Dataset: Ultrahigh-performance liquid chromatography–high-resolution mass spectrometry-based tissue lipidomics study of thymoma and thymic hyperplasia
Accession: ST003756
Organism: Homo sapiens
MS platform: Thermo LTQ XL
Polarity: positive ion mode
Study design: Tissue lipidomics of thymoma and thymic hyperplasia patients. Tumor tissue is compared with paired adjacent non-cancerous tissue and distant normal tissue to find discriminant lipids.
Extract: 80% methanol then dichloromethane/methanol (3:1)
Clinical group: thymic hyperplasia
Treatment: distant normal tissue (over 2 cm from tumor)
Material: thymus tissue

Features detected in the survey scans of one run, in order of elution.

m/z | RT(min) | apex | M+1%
151.096 | 12.68 | 6.7e3 | -
118.086 | 12.70 | 8.0e4 | -
791.624 | 12.70 | 1.8e4 | -
598.574 | 12.70 | 1.2e4 | 36
196.874 | 12.70 | 7.1e3 | -
643.632 | 12.70 | 7.1e3 | -
862.535 | 12.72 | 8.8e3 | 50
950.508 | 12.72 | 6.8e3 | 61
768.548 | 12.74 | 1.7e4 | 42
746.542 | 12.74 | 1.1e4 | 44
118.086 | 12.76 | 8.2e4 | 4
756.631 | 12.76 | 2.3e4 | 44
749.576 | 12.76 | 2.1e4 | -
792.627 | 12.76 | 6.3e3 | 29
746.601 | 12.77 | 1.1e4 | 45
746.537 | 12.77 | 1.0e4 | 45
637.633 | 12.77 | 7.4e3 | 41
796.582 | 12.79 | 2.5e4 | 51
274.274 | 12.81 | 3.2e4 | -
714.600 | 12.81 | 6.4e3 | -
787.665 | 12.85 | 7.4e3 | -
195.122 | 12.86 | 1.2e4 | -
581.596 | 12.90 | 2.0e4 | 30
504.512 | 12.90 | 1.9e4 | 26
808.663 | 12.90 | 1.5e4 | 53
240.268 | 12.90 | 9.2e3 | -
824.650 | 12.92 | 1.9e4 | 50
690.600 | 12.94 | 8.8e3 | 43
1006.736 | 12.94 | 7.4e3 | -
502.496 | 12.94 | 6.4e3 | -
132.101 | 12.96 | 7.0e4 | -
174.160 | 12.99 | 8.2e4 | -
186.043 | 12.99 | 9.8e3 | -
117.138 | 13.05 | 2.6e4 | -
145.169 | 13.07 | 6.9e4 | -
761.650 | 13.07 | 1.9e4 | 50
681.583 | 13.07 | 6.9e3 | 27
115.122 | 13.09 | 5.2e4 | -
174.160 | 13.10 | 8.1e4 | -
798.597 | 13.10 | 6.7e3 | -
113.107 | 13.12 | 7.4e4 | -
680.580 | 13.12 | 2.0e4 | -
867.662 | 13.12 | 6.3e3 | -
607.611 | 13.14 | 1.4e4 | 41
250.955 | 13.16 | 4.3e4 | -
866.659 | 13.18 | 1.3e4 | -
115.122 | 13.20 | 5.3e4 | -
844.603 | 13.20 | 2.6e4 | 42
384.934 | 13.20 | 8.7e3 | -
168.122 | 13.22 | 8.1e3 | -
100.075 | 13.22 | 6.9e3 | -
111.091 | 13.25 | 5.0e4 | -
141.113 | 13.25 | 1.1e4 | -
813.682 | 13.27 | 5.0e4 | 45
103.122 | 13.27 | 1.1e4 | -
125.107 | 13.31 | 2.1e4 | -
100.111 | 13.31 | 1.9e4 | -
704.580 | 13.31 | 6.3e3 | 43
732.611 | 13.33 | 2.2e4 | 42
116.106 | 13.33 | 1.4e4 | -
143.154 | 13.33 | 1.1e4 | -
118.086 | 13.35 | 8.2e4 | -
758.255 | 13.37 | 7.2e3 | -
814.280 | 13.38 | 7.0e3 | 64
141.138 | 13.40 | 7.2e3 | -
789.248 | 13.44 | 1.9e4 | 35
763.214 | 13.44 | 1.6e4 | 27
174.160 | 13.46 | 8.2e4 | -
758.188 | 13.46 | 6.9e3 | 66
802.628 | 13.48 | 2.2e4 | 45
113.107 | 13.51 | 7.2e4 | -
196.872 | 13.51 | 6.0e3 | -
706.595 | 13.53 | 1.1e4 | -
826.683 | 13.53 | 8.7e3 | 33
805.675 | 13.53 | 8.3e3 | 40
167.012 | 13.55 | 7.5e3 | -
825.680 | 13.59 | 1.7e4 | -
184.180 | 13.62 | 1.0e4 | -
267.982 | 13.64 | 1.1e4 | -
144.101 | 13.64 | 9.6e3 | -
130.158 | 13.66 | 2.0e4 | -
118.085 | 13.74 | 8.1e4 | -
113.107 | 13.74 | 6.9e4 | -
324.216 | 13.74 | 3.1e4 | 14
850.664 | 13.79 | 2.3e4 | 48
132.101 | 13.81 | 7.5e4 | -
330.336 | 13.81 | 2.9e4 | -
829.675 | 13.81 | 2.4e4 | 48
530.345 | 13.81 | 2.1e4 | -
614.569 | 13.81 | 2.0e4 | 32
819.590 | 13.81 | 1.3e4 | 27
586.538 | 13.81 | 8.7e3 | 44
844.685 | 13.83 | 8.0e4 | 40
115.122 | 13.83 | 5.1e4 | -
716.615 | 13.84 | 6.7e3 | 35
598.574 | 13.86 | 1.2e4 | -
756.610 | 13.88 | 7.7e3 | 52
726.621 | 13.88 | 7.2e3 | -
782.604 | 13.90 | 7.9e4 | 38
824.649 | 13.92 | 3.2e4 | 46
460.267 | 13.92 | 8.3e3 | 29
818.587 | 13.94 | 3.0e4 | -
617.509 | 13.94 | 1.2e4 | 30
358.367 | 13.95 | 3.2e4 | -
792.667 | 13.95 | 8.2e3 | 54
803.660 | 13.95 | 6.2e3 | -
876.681 | 13.97 | 7.2e4 | 41
302.305 | 13.97 | 1.2e4 | -
762.597 | 13.97 | 6.5e3 | -
196.874 | 13.99 | 6.6e3 | -
488.392 | 13.99 | 6.0e3 | 27
988.725 | 14.02 | 6.6e3 | 71
1134.782 | 14.04 | 1.7e4 | 75
656.579 | 14.04 | 1.4e4 | -
385.349 | 14.04 | 1.0e4 | -
643.524 | 14.04 | 9.6e3 | 35
552.569 | 14.04 | 8.4e3 | 35
331.339 | 14.04 | 6.0e3 | -
634.610 | 14.06 | 9.2e3 | 42
1151.809 | 14.06 | 6.7e3 | 76
826.664 | 14.09 | 3.7e4 | 46
798.597 | 14.09 | 1.1e4 | 61
818.682 | 14.09 | 7.1e3 | -
516.423 | 14.11 | 1.8e4 | 30
760.582 | 14.11 | 1.5e4 | 42
873.745 | 14.11 | 6.7e3 | 44
572.486 | 14.13 | 9.4e3 | -
824.611 | 14.13 | 7.7e3 | 71
948.782 | 14.13 | 6.0e3 | 77
708.509 | 14.17 | 3.5e4 | -
692.616 | 14.17 | 2.0e4 | 49
801.653 | 14.17 | 1.3e4 | -
221.059 | 14.17 | 9.2e3 | -
1108.767 | 14.17 | 7.6e3 | 68
664.585 | 14.18 | 2.1e4 | 48
596.595 | 14.18 | 1.1e4 | -
956.787 | 14.18 | 8.5e3 | 55
802.673 | 14.20 | 1.2e4 | 43
716.637 | 14.22 | 1.6e4 | 41
630.616 | 14.22 | 1.3e4 | 49
640.575 | 14.22 | 8.7e3 | -
852.680 | 14.24 | 4.4e4 | 53
813.617 | 14.24 | 3.1e4 | -
1017.623 | 14.24 | 8.2e3 | -
951.630 | 14.24 | 7.5e3 | 79
813.643 | 14.25 | 5.2e4 | -
814.724 | 14.25 | 4.9e4 | 27
813.758 | 14.25 | 3.3e4 | 54
762.635 | 14.25 | 9.2e3 | 43
146.164 | 14.25 | 8.4e3 | -
688.606 | 14.25 | 8.1e3 | 62
883.644 | 14.27 | 7.7e4 | -
885.649 | 14.27 | 1.2e4 | -
203.549 | 14.27 | 9.7e3 | -
813.429 | 14.27 | 8.8e3 | 63
813.411 | 14.27 | 6.5e3 | -
835.662 | 14.29 | 6.5e4 | 52
732.587 | 14.29 | 1.8e4 | 48
196.874 | 14.29 | 1.3e4 | -
814.773 | 14.29 | 1.1e4 | -
814.792 | 14.29 | 1.1e4 | 39
813.441 | 14.29 | 9.6e3 | 206
814.842 | 14.29 | 8.7e3 | -
870.618 | 14.29 | 6.8e3 | -
814.649 | 14.30 | 4.3e4 | 30
825.658 | 14.30 | 2.5e4 | 103
203.423 | 14.30 | 1.9e4 | 17
814.804 | 14.30 | 1.1e4 | -
203.674 | 14.30 | 9.0e3 | -
814.568 | 14.30 | 8.8e3 | -
813.471 | 14.30 | 8.5e3 | 118
198.759 | 14.30 | 8.4e3 | -
813.953 | 14.30 | 7.3e3 | 65
814.023 | 14.30 | 7.2e3 | 60
813.340 | 14.30 | 7.1e3 | 152
795.041 | 14.30 | 7.1e3 | -
814.850 | 14.30 | 6.8e3 | -
813.357 | 14.30 | 6.5e3 | 94
814.859 | 14.30 | 6.0e3 | -
884.647 | 14.32 | 3.4e4 | -
892.675 | 14.32 | 2.9e4 | 58
813.161 | 14.32 | 1.1e4 | 80
851.635 | 14.32 | 1.1e4 | 48
845.705 | 14.32 | 9.0e3 | 37
813.384 | 14.32 | 8.1e3 | 102
813.418 | 14.32 | 7.4e3 | 115
813.787 | 14.33 | 1.4e4 | -
273.493 | 14.33 | 8.7e3 | -
787.584 | 14.33 | 8.5e3 | -
198.765 | 14.33 | 7.8e3 | -
478.496 | 14.35 | 1.1e4 | 40
866.659 | 14.37 | 1.9e4 | 48
196.872 | 14.37 | 1.2e4 | -
812.654 | 14.37 | 1.1e4 | -
594.580 | 14.38 | 4.0e4 | 33
857.627 | 14.38 | 2.7e4 | 41
632.631 | 14.38 | 1.8e4 | 41
946.714 | 14.38 | 1.7e4 | 57
819.689 | 14.38 | 8.2e3 | -
639.637 | 14.38 | 7.5e3 | -
196.919 | 14.38 | 7.4e3 | -
595.611 | 14.38 | 6.3e3 | -
809.648 | 14.40 | 1.8e4 | 38
647.456 | 14.40 | 1.8e4 | 46
628.549 | 14.40 | 1.5e4 | 51
628.598 | 14.40 | 1.1e4 | 56
787.720 | 14.41 | 1.1e4 | 51
602.581 | 14.41 | 7.5e3 | -
813.600 | 14.41 | 7.2e3 | -
657.583 | 14.41 | 7.2e3 | -
198.761 | 14.41 | 6.5e3 | -
654.564 | 14.43 | 4.7e4 | 33
800.657 | 14.43 | 1.6e4 | -
830.658 | 14.43 | 6.8e3 | -
682.596 | 14.45 | 7.2e4 | 40
606.616 | 14.45 | 3.6e4 | 32
664.585 | 14.45 | 3.4e4 | 37
692.616 | 14.45 | 1.9e4 | 55
878.694 | 14.45 | 7.8e3 | 61
792.562 | 14.45 | 6.5e3 | -
240.268 | 14.46 | 7.7e4 | 10
521.538 | 14.46 | 4.3e4 | 30
813.762 | 14.46 | 6.8e3 | -
868.675 | 14.48 | 2.3e4 | 50
186.043 | 14.48 | 9.2e3 | -
494.563 | 14.48 | 6.9e3 | -
790.557 | 14.50 | 7.1e4 | -
544.454 | 14.50 | 1.8e4 | -
547.553 | 14.50 | 1.0e4 | 32
780.668 | 14.50 | 7.5e3 | -
530.527 | 14.51 | 7.4e4 | 27
635.642 | 14.51 | 5.1e4 | 39
698.252 | 14.51 | 3.3e4 | 47
266.284 | 14.51 | 2.6e4 | 13
523.598 | 14.51 | 6.3e3 | -
430.406 | 14.53 | 1.2e4 | -
850.626 | 14.53 | 7.2e3 | -
956.786 | 14.55 | 1.0e4 | -
658.621 | 14.55 | 7.0e3 | -
895.694 | 14.55 | 6.4e3 | -
648.627 | 14.56 | 6.5e4 | 34
855.736 | 14.56 | 3.1e4 | 44
660.637 | 14.56 | 2.4e4 | -
832.659 | 14.56 | 1.3e4 | 55
777.777 | 14.56 | 1.0e4 | 35
964.813 | 14.56 | 9.4e3 | 56
962.796 | 14.56 | 7.5e3 | -
902.696 | 14.56 | 5.9e3 | 50
824.612 | 14.58 | 2.6e4 | 54
706.596 | 14.60 | 7.7e4 | 30
760.641 | 14.60 | 1.1e4 | -
924.782 | 14.60 | 6.7e3 | 58
990.829 | 14.61 | 1.4e4 | 59
661.640 | 14.61 | 9.2e3 | 34
223.148 | 14.61 | 9.0e3 | -
732.610 | 14.61 | 6.6e3 | 61
429.404 | 14.63 | 7.2e4 | -
908.766 | 14.63 | 2.2e4 | 54
572.486 | 14.63 | 1.4e4 | -
592.600 | 14.63 | 1.3e4 | 21
690.600 | 14.63 | 1.0e4 | 46
826.627 | 14.63 | 7.9e3 | 49
793.671 | 14.63 | 7.5e3 | -
952.812 | 14.63 | 6.7e3 | 78
637.659 | 14.63 | 6.5e3 | -
718.630 | 14.63 | 6.1e3 | -
718.595 | 14.65 | 9.1e3 | -
894.692 | 14.65 | 8.2e3 | -
885.660 | 14.65 | 5.9e3 | -
522.594 | 14.67 | 1.9e4 | -
768.669 | 14.67 | 9.9e3 | 60
549.569 | 14.67 | 8.6e3 | -
532.543 | 14.68 | 5.9e4 | 24
794.685 | 14.68 | 4.0e4 | 44
268.299 | 14.68 | 1.8e4 | 21
766.653 | 14.68 | 1.8e4 | 53
740.636 | 14.68 | 7.4e3 | -
789.682 | 14.70 | 7.3e4 | 30
666.636 | 14.70 | 1.5e4 | 48
833.268 | 14.70 | 1.1e4 | 65
872.632 | 14.70 | 1.0e4 | 60
883.246 | 14.70 | 8.9e3 | 75
820.699 | 14.72 | 2.0e4 | 49
792.667 | 14.72 | 1.4e4 | -
273.493 | 14.72 | 6.5e3 | -
932.787 | 14.75 | 5.3e4 | 54
958.803 | 14.75 | 2.2e4 | 68
950.798 | 14.75 | 8.7e3 | -
960.729 | 14.75 | 7.5e3 | -
939.780 | 14.75 | 6.7e3 | -
904.756 | 14.77 | 2.7e4 | 55
833.707 | 14.77 | 2.5e4 | 46
871.643 | 14.77 | 1.3e4 | -
681.480 | 14.77 | 1.2e4 | -
823.662 | 14.77 | 1.1e4 | 39
196.870 | 14.77 | 1.0e4 | -
608.595 | 14.77 | 8.9e3 | 39
198.761 | 14.77 | 7.6e3 | -
910.746 | 14.77 | 6.4e3 | 86
874.576 | 14.78 | 9.6e3 | 52
664.621 | 14.78 | 7.2e3 | -
673.537 | 14.78 | 6.7e3 | -
930.771 | 14.80 | 2.4e4 | 59
938.777 | 14.80 | 7.6e3 | -
828.682 | 14.82 | 5.8e4 | 44
679.668 | 14.82 | 3.2e4 | 37
776.650 | 14.82 | 2.0e4 | 58
903.743 | 14.82 | 6.7e3 | -
804.670 | 14.82 | 6.5e3 | -
722.625 | 14.82 | 6.1e3 | 61
614.570 | 14.83 | 7.9e4 | 24
852.680 | 14.83 | 5.6e4 | 46
550.626 | 14.83 | 1.3e4 | 43
904.711 | 14.83 | 1.3e4 | 46
812.692 | 14.83 | 7.8e3 | -
620.631 | 14.83 | 7.6e3 | 44
600.517 | 14.83 | 7.1e3 | -
680.477 | 14.85 | 3.0e4 | -
643.631 | 14.85 | 8.8e3 | -
623.642 | 14.85 | 7.1e3 | -
619.524 | 14.85 | 6.7e3 | 46
666.600 | 14.87 | 1.6e4 | 42
518.527 | 14.87 | 9.3e3 | 31
694.631 | 14.87 | 7.5e3 | 42
815.682 | 14.87 | 6.6e3 | -
948.782 | 14.87 | 6.6e3 | -
668.616 | 14.89 | 8.1e4 | 34
708.509 | 14.89 | 8.0e4 | 40
902.739 | 14.89 | 7.0e3 | -
250.955 | 14.90 | 4.7e4 | -
824.693 | 14.90 | 8.1e3 | 46
134.986 | 14.92 | 7.5e3 | -
788.613 | 14.94 | 9.5e3 | 55
1136.800 | 14.94 | 8.7e3 | 94
580.600 | 14.94 | 6.2e3 | -
798.678 | 14.95 | 3.1e4 | 42
956.787 | 14.95 | 2.2e4 | 56
830.701 | 14.95 | 6.5e3 | -
816.572 | 14.97 | 3.4e4 | 45
928.756 | 14.97 | 1.2e4 | 60
744.668 | 14.97 | 9.6e3 | 30
716.637 | 14.99 | 7.6e3 | 54
920.705 | 14.99 | 7.5e3 | 63
844.676 | 15.00 | 4.4e4 | 45
870.691 | 15.00 | 2.5e4 | 49
961.822 | 15.02 | 1.3e4 | -
880.711 | 15.02 | 9.9e3 | 67
818.658 | 15.02 | 8.0e3 | 79
912.761 | 15.04 | 1.8e4 | -
196.875 | 15.04 | 9.7e3 | -
815.764 | 15.04 | 8.4e3 | -
670.607 | 15.04 | 6.9e3 | 56
992.843 | 15.04 | 6.1e3 | -
803.700 | 15.04 | 6.1e3 | 66
964.795 | 15.04 | 5.9e3 | -
940.792 | 15.06 | 3.1e4 | 69
974.746 | 15.06 | 2.3e4 | 49
630.615 | 15.06 | 2.0e4 | 40
894.690 | 15.06 | 1.9e4 | 48
568.563 | 15.06 | 9.9e3 | -
198.757 | 15.06 | 6.3e3 | -
837.677 | 15.07 | 2.7e4 | 52
896.707 | 15.07 | 8.7e3 | 48
800.303 | 15.07 | 7.7e3 | -
203.927 | 15.07 | 6.0e3 | -
1019.638 | 15.07 | 5.9e3 | -
622.611 | 15.09 | 8.1e4 | 30
885.660 | 15.09 | 3.5e4 | 48
667.668 | 15.09 | 1.7e4 | 45
828.688 | 15.09 | 1.3e4 | 56
953.646 | 15.09 | 8.0e3 | 37
656.580 | 15.11 | 4.1e4 | 35
860.729 | 15.11 | 7.9e3 | 58
815.778 | 15.11 | 6.5e3 | 56
506.527 | 15.12 | 2.4e4 | 20
634.646 | 15.12 | 1.5e4 | 41
482.952 | 15.12 | 9.3e3 | 63
599.577 | 15.12 | 8.1e3 | -
240.268 | 15.12 | 7.5e3 | -
762.658 | 15.14 | 2.7e4 | 49
734.626 | 15.14 | 1.8e4 | 64
907.775 | 15.14 | 1.3e4 | -
913.764 | 15.14 | 1.1e4 | -
558.558 | 15.14 | 7.4e3 | 46
611.643 | 15.14 | 6.9e3 | -
268.299 | 15.16 | 5.7e4 | 17
934.803 | 15.16 | 3.3e4 | 65
828.643 | 15.16 | 1.9e4 | 54
805.809 | 15.16 | 6.5e3 | 50
838.708 | 15.16 | 6.2e3 | -
549.569 | 15.17 | 3.4e4 | 29
806.684 | 15.17 | 6.5e3 | -
802.630 | 15.21 | 7.6e4 | 34
100.697 | 15.21 | 7.0e4 | -
100.808 | 15.21 | 5.8e4 | -
100.919 | 15.21 | 5.2e4 | -
101.030 | 15.21 | 2.5e4 | -
906.772 | 15.21 | 2.1e4 | -
196.871 | 15.21 | 9.1e3 | -
852.644 | 15.21 | 8.9e3 | 42
